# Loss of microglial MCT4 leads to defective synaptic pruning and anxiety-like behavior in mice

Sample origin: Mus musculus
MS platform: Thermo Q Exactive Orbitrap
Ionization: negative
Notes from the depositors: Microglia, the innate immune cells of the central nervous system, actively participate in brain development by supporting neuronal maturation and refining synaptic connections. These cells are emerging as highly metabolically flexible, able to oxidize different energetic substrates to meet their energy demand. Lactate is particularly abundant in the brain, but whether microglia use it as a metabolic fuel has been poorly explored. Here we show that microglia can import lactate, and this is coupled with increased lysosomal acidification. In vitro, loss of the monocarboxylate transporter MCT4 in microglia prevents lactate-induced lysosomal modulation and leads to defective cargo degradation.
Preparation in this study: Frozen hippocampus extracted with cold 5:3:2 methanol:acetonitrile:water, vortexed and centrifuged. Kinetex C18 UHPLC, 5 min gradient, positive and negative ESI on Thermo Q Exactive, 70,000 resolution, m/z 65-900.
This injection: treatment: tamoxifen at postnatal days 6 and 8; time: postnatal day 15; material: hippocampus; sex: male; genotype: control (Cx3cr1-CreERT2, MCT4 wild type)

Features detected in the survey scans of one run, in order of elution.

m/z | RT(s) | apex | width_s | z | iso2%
149.034 | 133 | 4.6e3 | 5 | - | -
176.020 | 133 | 4.6e3 | 6 | - | -
185.154 | 133 | 3.0e4 | 2 | - | -
343.170 | 133 | 1.7e4 | 16 | - | -
198.041 | 133 | 1.5e4 | 13 | - | -
213.052 | 133 | 1.0e4 | 13 | - | -
212.093 | 133 | 9.4e3 | 9 | - | -
172.050 | 133 | 5.4e3 | 13 | - | -
468.233 | 133 | 3.9e3 | 3 | - | -
297.243 | 134 | 1.8e4 | 3 | - | -
94.040 | 134 | 1.3e4 | 13 | - | -
177.077 | 134 | 1.2e4 | 20 | - | -
169.038 | 134 | 7.2e3 | 18 | - | -
368.218 | 134 | 7.2e3 | 19 | - | -
187.073 | 134 | 6.5e3 | 18 | - | -
149.082 | 134 | 6.3e3 | 6 | - | -
84.019 | 134 | 5.8e3 | 9 | - | -
114.018 | 134 | 5.8e3 | 11 | - | -
119.043 | 134 | 5.6e3 | 16 | - | -
539.325 | 134 | 5.0e3 | 13 | - | -
191.093 | 134 | 4.9e3 | 7 | - | -
176.045 | 134 | 4.8e3 | 12 | - | -
362.283 | 134 | 4.3e3 | 7 | - | -
168.030 | 134 | 2.0e4 | 13 | - | -
149.009 | 134 | 1.8e4 | 4 | - | -
144.043 | 134 | 1.6e4 | 14 | - | -
137.034 | 134 | 1.1e4 | 9 | - | -
195.042 | 134 | 1.1e4 | 13 | - | -
148.033 | 134 | 8.5e3 | 14 | - | -
197.046 | 134 | 8.1e3 | 9 | - | -
156.019 | 134 | 6.7e3 | 11 | - | -
207.042 | 134 | 6.3e3 | 9 | - | -
158.022 | 134 | 6.3e3 | 7 | - | -
118.014 | 134 | 5.7e3 | 7 | - | -
222.053 | 134 | 5.0e3 | 4 | - | -
173.009 | 135 | 4.0e3 | 3 | - | -
857.518 | 135 | 3.6e4 | 5 | 1 | -
169.014 | 135 | 9.9e3 | 14 | - | -
194.046 | 135 | 7.4e3 | 19 | - | -
170.010 | 135 | 6.0e3 | 12 | - | -
